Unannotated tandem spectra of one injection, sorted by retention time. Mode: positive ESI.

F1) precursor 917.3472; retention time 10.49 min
peak_mz: 917.3431 614.8954 613.8915 612.8841 611.8800 610.8966
Rel. Int.: 84 9 73 100 17 2

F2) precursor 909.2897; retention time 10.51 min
peak_mz: 909.2942 906.3867 612.9076 612.8788 611.8795 610.8770 609.8696 608.8571 608.8104 607.8827 607.8488 606.8503 606.8236 605.8987 605.8389 604.8391 604.8167 603.8311 603.8009
Rel. Int.: 100 1 2 2 5 10 11 13 1 1 14 14 2 1 17 11 3 1 1

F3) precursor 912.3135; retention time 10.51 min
peak_mz: 912.3138 895.7748 894.8608 639.5272 625.5186 615.5284 614.6276 613.8911 613.5224 612.8840 611.8773 610.8705 609.8652 608.8601 607.8530 606.8472 591.5331 589.5195 264.2678
Rel. Int.: 100 1 6 1 1 1 1 3 2 7 11 17 21 25 20 2 4 1 1

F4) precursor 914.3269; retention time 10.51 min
peak_mz: 914.3261 895.8660 613.8900 612.8860 611.8792 610.8735 609.8666 608.8601
Rel. Int.: 100 2 6 16 29 38 34 3

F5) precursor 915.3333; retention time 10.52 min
peak_mz: 915.3322 614.8957 613.8898 612.8858 611.8795 610.8727 609.8638 59.0635
Rel. Int.: 100 1 11 29 49 46 4 1

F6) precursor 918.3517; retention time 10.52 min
peak_mz: 918.3491 614.8971 613.8903 612.8859 611.8811
Rel. Int.: 82 18 100 18 3

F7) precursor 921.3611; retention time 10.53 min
peak_mz: 632.8559 617.9017 616.9002 615.8990 614.8959 613.8895 612.8880
Rel. Int.: 2 3 92 100 53 30 5

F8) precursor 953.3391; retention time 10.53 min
peak_mz: 953.3429 950.7666 936.8242 936.7901 936.7040 935.8074 935.7769 863.5734 759.5836 759.5584 656.5673 655.5663 654.5580 653.5463 652.5276 632.5624 631.5590 630.5521 629.5403 628.5383 627.5391 606.5437 605.5439 604.5396 603.5330 602.5106 601.5152 59.0634
Rel. Int.: 100 9 31 17 12 9 8 8 17 17 19 29 28 58 11 15 14 19 14 21 9 16 48 59 24 11 19 11

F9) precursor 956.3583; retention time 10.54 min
peak_mz: 956.3631 939.8105 921.9083 920.8615 762.6084 762.5837 635.6508 603.5391 602.5323 601.5186 578.5142 575.5088 100.1136 83.0841 74.0994 59.0641
Rel. Int.: 100 4 1 2 2 1 1 2 1 1 1 1 4 1 1 6

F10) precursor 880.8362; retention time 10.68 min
peak_mz: 863.8132 863.7809 607.5457 606.5427 605.5414 604.5387 583.5439 582.5436 581.5305 580.5272 579.5226 578.5229 577.5137 576.5065
Rel. Int.: 2 4 35 58 37 14 2 5 55 100 79 32 8 2

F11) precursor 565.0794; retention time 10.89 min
peak_mz: 565.0801 371.0541 353.0456 329.0077 310.9949 268.9535 195.0351 116.9679
Rel. Int.: 10 100 2 14 4 3 22 3

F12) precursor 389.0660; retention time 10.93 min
peak_mz: 389.0665 371.0544 195.0365 134.9782 116.9681
Rel. Int.: 6 17 100 4 26

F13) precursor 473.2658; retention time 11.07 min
peak_mz: 473.2653 279.0938 237.0831 195.0357 134.9788 116.9676 59.0630
Rel. Int.: 38 24 100 85 3 15 8

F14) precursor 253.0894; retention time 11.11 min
peak_mz: 253.0910 195.0357 152.9878 134.9787 116.9682 114.9529 59.0630
Rel. Int.: 13 100 2 5 58 3 35

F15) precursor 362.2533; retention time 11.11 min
peak_mz: 362.2509 344.2438 327.2836 327.2552 326.2352 308.2230 280.2272 269.2168 251.2003 233.1909 215.1788 214.1401 196.1282 177.1251 173.1302 151.1122 139.1148 135.1156 123.1129 121.1018 111.0839 109.1001 105.0679 95.0857 93.0719 81.0718 76.0397 67.0561
Rel. Int.: 62 25 2 4 100 29 9 6 34 16 8 4 4 3 3 3 3 3 5 5 3 9 3 6 3 5 5 3

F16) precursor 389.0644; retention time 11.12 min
peak_mz: 389.0652 371.0541 195.0359 134.9776 116.9679
Rel. Int.: 7 20 100 4 25

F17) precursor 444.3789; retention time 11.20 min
peak_mz: 444.3791 427.3827 427.3027 427.1791 409.3424 384.2086 383.9915 347.3127 315.1758 195.0417 80.9464 59.0717 59.0618
Rel. Int.: 100 43 24 12 6 17 12 25 38 11 5 4 33

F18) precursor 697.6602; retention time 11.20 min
peak_mz: 697.6619 600.4561 398.3855 397.3801 369.3652 59.0702 59.0618
Rel. Int.: 100 9 15 33 22 3 16

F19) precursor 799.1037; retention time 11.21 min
peak_mz: 799.1019 605.0739 587.0591 411.0464 217.0172
Rel. Int.: 15 28 2 100 52

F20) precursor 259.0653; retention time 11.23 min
peak_mz: 259.0649 242.1909 241.1548 223.9802 218.0224 217.0190 201.0413 199.0067 198.9924 198.9506 189.1217 181.9769 180.9791 176.0226 175.9807 175.1121 158.0125 157.9741 157.0188 156.9605 139.9987 126.9644 116.9698 116.9456 113.9832 98.9753 98.9623 59.0624
Rel. Int.: 100 3 1 1 15 9 1 1 1 1 1 1 1 1 3 1 9 12 2 2 1 1 2 2 1 6 1 1

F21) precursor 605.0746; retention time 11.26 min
peak_mz: 605.0748 587.0740 411.0459 217.0171
Rel. Int.: 13 3 91 100

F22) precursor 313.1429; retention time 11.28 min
peak_mz: 313.1404 296.1920 269.0367 253.1455 240.1268 226.9873 225.1432 222.1175 221.1167 205.0849 198.1351 195.0432 149.0224 105.0310 104.9890 91.0547 62.9802 57.0784
Rel. Int.: 25 41 19 5 7 4 4 3 2 20 2 3 100 9 2 76 4 3

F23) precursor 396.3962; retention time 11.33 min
peak_mz: 396.4002 379.3055 379.2741 379.2508 379.2310 379.2079 361.2269 361.2014 343.2354 337.9532 325.2204 307.2131 295.1909 268.1989 261.1714 249.0780 217.1545 203.1247 186.1377 159.0635 149.0240 101.0604 82.0740 71.0902 59.0626 57.0698
Rel. Int.: 30 3 24 17 23 20 13 3 23 19 48 2 10 22 9 4 6 4 6 5 61 39 3 4 100 3

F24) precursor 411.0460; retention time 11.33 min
peak_mz: 411.0443 217.0174 195.0350 116.9693
Rel. Int.: 15 100 13 3

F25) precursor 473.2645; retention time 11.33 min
peak_mz: 473.2651 413.2621 412.9559 279.0922 237.0823 195.0356 152.9900 134.9736 116.9674 59.0629
Rel. Int.: 91 6 3 20 100 83 2 2 18 18

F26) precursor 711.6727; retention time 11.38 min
peak_mz: 711.6766 694.4540 693.6704 676.4803 676.4405 658.4450 651.4305 651.2991 640.4242 622.4301 517.2821 517.2516 440.3480 440.3332 411.0653 369.3478 327.2393 297.1785 296.1976 296.1796 281.1638 239.1650 237.0872 217.0177 195.0369 59.0630
Rel. Int.: 100 9 9 3 27 9 4 5 7 6 2 4 1 2 3 6 4 2 3 4 1 3 3 8 7 36

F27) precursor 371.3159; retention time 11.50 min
peak_mz: 371.3130 354.3779 354.2151 353.2781 353.1720 353.0428 329.0238 329.0084 311.0038 310.9807 269.9796 269.9695 268.9477 268.2621 208.8854 206.8917 195.0353 192.8957 159.0179 152.9857 147.0666 134.9809 129.0563 116.9683 104.9911 101.0598 88.9398 59.0628
Rel. Int.: 6 6 3 2 2 5 5 23 13 16 3 3 12 12 7 2 100 3 3 3 4 7 3 34 2 4 2 26

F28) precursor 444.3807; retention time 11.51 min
peak_mz: 444.3797 427.3948 427.3719 427.3092 427.2610 427.0714 426.3135 409.3640 409.3043 409.2370 386.2421 384.2235 384.2019 382.3085 364.3402 362.1874 358.0090 315.1827 250.2027 250.1768 250.1613 221.1402 209.1226 185.1196 165.0914 133.0830 111.0493 59.0630
Rel. Int.: 100 5 4 41 5 4 7 3 7 4 8 8 8 4 4 7 10 22 5 27 5 6 4 7 4 4 4 48

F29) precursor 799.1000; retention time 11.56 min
peak_mz: 799.1013 605.0740 587.0613 411.0460 393.0353 217.0171
Rel. Int.: 18 29 4 100 2 54

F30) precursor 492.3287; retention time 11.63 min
peak_mz: 492.3236 475.2979 457.3367 432.1535 419.2326 411.0979 407.2396 407.2182 369.0193 363.1702 307.1102 298.1779 251.0469 217.0207 195.0395
Rel. Int.: 29 100 3 2 55 3 3 5 2 80 36 2 20 2 4

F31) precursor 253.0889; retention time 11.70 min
peak_mz: 253.0897 195.0362 152.9892 134.9789 116.9683 114.9526 88.9373 59.0631
Rel. Int.: 11 100 2 5 67 2 2 43

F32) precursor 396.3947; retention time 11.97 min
peak_mz: 396.3942 379.3900 379.3195 379.2935 379.2495 379.2186 378.1909 378.1770 361.2419 360.1822 351.2337 343.2286 325.2256 311.1275 295.1902 277.0245 261.1500 250.1857 249.1804 249.0735 195.0399 149.0234 115.0786 113.1320 101.0608 87.0460 71.0886 59.0628
Rel. Int.: 40 3 4 4 24 36 5 3 8 4 9 9 7 4 4 3 10 7 3 4 4 63 6 5 33 4 4 100

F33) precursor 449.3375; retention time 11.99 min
peak_mz: 432.3300 431.2716 414.2815 414.2200 405.0079 391.2253 386.3509 369.3009 368.3374 361.0388 359.1851 345.2418 344.9898 329.0320 324.2105 255.1268 255.0896 255.0689 254.9734 254.0944 239.0023 237.0788 232.9910 217.0218 197.0408 195.0354 116.9683 59.0628
Rel. Int.: 9 11 11 18 12 13 12 18 18 13 10 19 13 13 9 9 11 9 20 10 16 10 17 10 17 66 14 100

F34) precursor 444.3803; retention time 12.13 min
peak_mz: 444.3796 427.3802 427.3500 427.3166 427.2561 426.3090 409.3839 409.3282 384.3339 384.2315 384.2106 384.1410 362.1909 347.3159 339.9561 324.2230 315.1786 277.2193 250.1773 237.0805 227.0589 217.0166 195.0376 185.1159 165.0863 157.1181 109.1074 59.0631
Rel. Int.: 100 14 5 49 15 4 7 13 6 16 22 7 5 7 12 5 25 5 20 4 5 9 4 12 5 4 5 42

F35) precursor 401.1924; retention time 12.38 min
peak_mz: 384.2777 384.2168 383.3250 343.2949 341.0939 341.0557 340.9985 340.9847 340.9512 301.1274 298.9410 296.9550 289.0662 280.9305 269.1066 259.0647 240.2319 239.0905 238.9979 237.0065 217.0161 207.0647 195.0353 105.0309 98.9776 59.0625
Rel. Int.: 4 4 23 10 22 5 7 5 100 6 5 7 23 42 4 40 20 23 19 4 11 8 14 6 4 25

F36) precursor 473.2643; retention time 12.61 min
peak_mz: 473.2646 413.0575 412.9792 388.2084 279.0926 237.0827 195.0354 134.9777 116.9678 59.0629
Rel. Int.: 100 2 2 4 17 95 86 3 17 18

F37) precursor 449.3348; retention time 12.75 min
peak_mz: 449.3412 432.3031 414.3148 414.2918 391.0542 369.2930 361.0263 345.2338 255.1468 255.1247 255.1013 255.0623 254.9746 254.0883 253.0910 238.9957 232.9872 217.0162 213.1060 197.0448 196.0359 195.0354 173.0751 116.9683 59.0628
Rel. Int.: 100 2 3 6 3 3 2 2 1 1 9 6 8 5 4 5 6 1 3 6 5 25 2 3 50

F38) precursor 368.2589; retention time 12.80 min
peak_mz: 368.2538 351.2862 351.2371 351.1987 350.2352 333.2797 333.2048 307.9811 293.2310 217.1436 217.0189 195.0366 173.0808 159.0984 149.0204 101.0604 87.0448 59.0627 59.0519
Rel. Int.: 100 2 33 3 1 5 4 7 1 2 1 2 1 2 1 16 1 1 1

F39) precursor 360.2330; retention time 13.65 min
peak_mz: 360.2375 343.2280 343.1513 343.1011 342.2266 342.1631 325.2137 325.1139 324.2173 318.9659 306.2053 300.0138 289.0900 277.9523 249.1846 240.1595 240.0013 238.9972 231.1788 218.0270 217.0179 163.0748 147.1125 145.0494 127.0384 116.9679 105.0338 85.0301
Rel. Int.: 25 4 19 6 10 3 3 13 15 13 3 3 3 2 4 4 2 3 3 2 6 100 2 15 11 3 21 8

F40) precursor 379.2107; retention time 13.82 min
peak_mz: 362.2534 344.2429 326.2325 318.9920 318.9666 308.2222 280.2272 275.0690 269.2122 258.9658 251.2001 233.1897 217.0170 215.1799 195.0374 135.1167 121.1020 109.1014 95.0868 81.0702 76.0406 67.0562
Rel. Int.: 100 29 100 5 4 25 9 3 4 2 29 13 40 7 3 3 3 4 4 2 4 2

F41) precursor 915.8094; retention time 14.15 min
peak_mz: 915.8083 898.7174 721.5979 721.4919 253.0912 195.0397 59.0635
Rel. Int.: 100 4 2 12 3 1 6

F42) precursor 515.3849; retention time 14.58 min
peak_mz: 515.3806 498.4509 457.1013 455.2272 455.1210 455.0087 454.9669 437.2047 321.2441 321.2299 321.1574 263.0507 239.0901 239.0005 237.0818 217.0171 195.0350 116.9668 100.1120 59.0627
Rel. Int.: 100 6 5 10 2 57 9 2 8 3 5 6 1 29 21 13 23 1 1 14

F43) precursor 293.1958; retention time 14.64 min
peak_mz: 265.2293 250.9910 247.2419 237.1113 235.0665 232.9818 193.0207 173.0121 172.9863 156.9999 149.0226 148.8880 146.8732 135.0028 101.0592 98.9756 59.0622
Rel. Int.: 6 27 5 8 34 100 21 14 16 3 9 35 50 8 6 8 3

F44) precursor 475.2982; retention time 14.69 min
peak_mz: 458.3235 440.3218 419.2350 415.1777 415.1453 414.9607 390.2145 363.1721 355.2106 354.2539 353.2522 332.9599 313.2028 307.1051 295.1949 259.0647 251.0459 239.0872 238.9975 238.0833 237.0857 237.0766 217.0363 197.0423 196.0451 195.0348 116.9665 59.0635
Rel. Int.: 11 100 34 18 4 64 24 45 8 21 5 28 11 23 22 45 25 39 6 7 9 4 4 5 6 33 4 15

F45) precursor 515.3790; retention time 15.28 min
peak_mz: 515.3799 498.4675 497.1908 457.1133 455.2169 455.1073 455.0089 454.9679 437.2055 430.1411 427.0250 415.1887 394.9517 392.9824 377.3448 374.4416 354.9940 352.8651 321.2335 321.2045 321.1227 239.0014 237.0848 221.0053 217.0211 195.0346 116.9693 59.0621
Rel. Int.: 100 14 4 9 7 11 59 8 4 7 4 4 4 3 3 3 6 3 13 3 3 40 15 3 12 20 4 12

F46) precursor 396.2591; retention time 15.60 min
peak_mz: 396.2601 379.2460 379.2139 378.1974 378.1825 361.2318 361.2234 351.2362 343.2274 336.0636 325.2195 312.9654 261.1535 250.1932 249.0746 232.9824 217.1424 195.0326 149.0229 115.0762 113.1320 101.0601 87.0444 71.0882 59.0627 57.0731 55.0564
Rel. Int.: 100 31 22 3 4 2 2 5 10 2 5 2 4 3 6 2 4 3 49 4 3 26 3 2 77 2 2

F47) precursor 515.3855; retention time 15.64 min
peak_mz: 515.3832 498.4648 498.4421 457.1120 455.2339 455.0966 455.0100 454.9710 437.2097 352.8669 321.2377 321.2252 321.1717 321.1388 263.0578 239.0894 238.9987 237.0828 217.0170 195.0347 116.9690 100.1120 59.0626
Rel. Int.: 100 9 3 13 12 13 66 11 4 4 11 7 3 6 3 7 29 30 13 25 4 3 14

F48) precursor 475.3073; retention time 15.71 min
peak_mz: 458.3376 440.3257 419.2459 419.2316 415.2372 415.1474 414.9913 414.9608 390.2230 363.1734 355.2291 355.2078 354.2472 332.9578 307.1107 295.1938 281.1385 259.0658 251.0497 239.0895 238.9998 238.0872 237.0805 197.0433 196.0389 195.0361 116.9698 59.0621
Rel. Int.: 7 100 5 15 7 5 5 68 12 39 5 5 11 33 22 15 7 22 24 22 8 7 5 7 6 26 6 7

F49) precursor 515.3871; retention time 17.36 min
peak_mz: 515.3823 457.1084 455.2567 455.2232 455.0909 455.0089 345.0523 321.2300 321.2119 239.0875 239.0003 237.0853 217.0178 195.0353 116.9690 59.0626
Rel. Int.: 100 3 3 9 7 85 5 5 3 7 33 24 14 20 4 14

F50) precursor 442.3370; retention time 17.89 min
peak_mz: 442.3378 425.3073 425.2431 407.2343 384.3118 367.2616 365.1988 327.2924 327.1412 309.2385 291.2204 251.1826 233.1806 205.1420 195.0345 175.1338 153.0020 117.0918 115.0775 59.0630 59.0514
Rel. Int.: 80 100 2 5 3 5 8 5 2 3 8 5 12 3 7 18 2 13 3 3 13

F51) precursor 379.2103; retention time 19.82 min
peak_mz: 362.2558 344.2425 326.2305 319.0188 318.9863 308.2224 277.9315 276.9698 275.0108 274.9768 260.9572 258.9622 258.9471 257.0106 256.9642 251.1974 249.0805 233.1912 232.9645 230.9056 215.1799 214.9535 196.9406 174.9412 172.9446 154.9310 149.0248 98.9748
Rel. Int.: 41 20 36 8 22 4 12 10 5 8 4 33 14 5 26 11 4 14 29 6 7 100 25 4 14 11 15 6

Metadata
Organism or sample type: Homo sapiens
Treatment: before aromatase inhibitor therapy
Material: serum
Time: baseline
Clinical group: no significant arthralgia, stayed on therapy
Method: positive mode
Title: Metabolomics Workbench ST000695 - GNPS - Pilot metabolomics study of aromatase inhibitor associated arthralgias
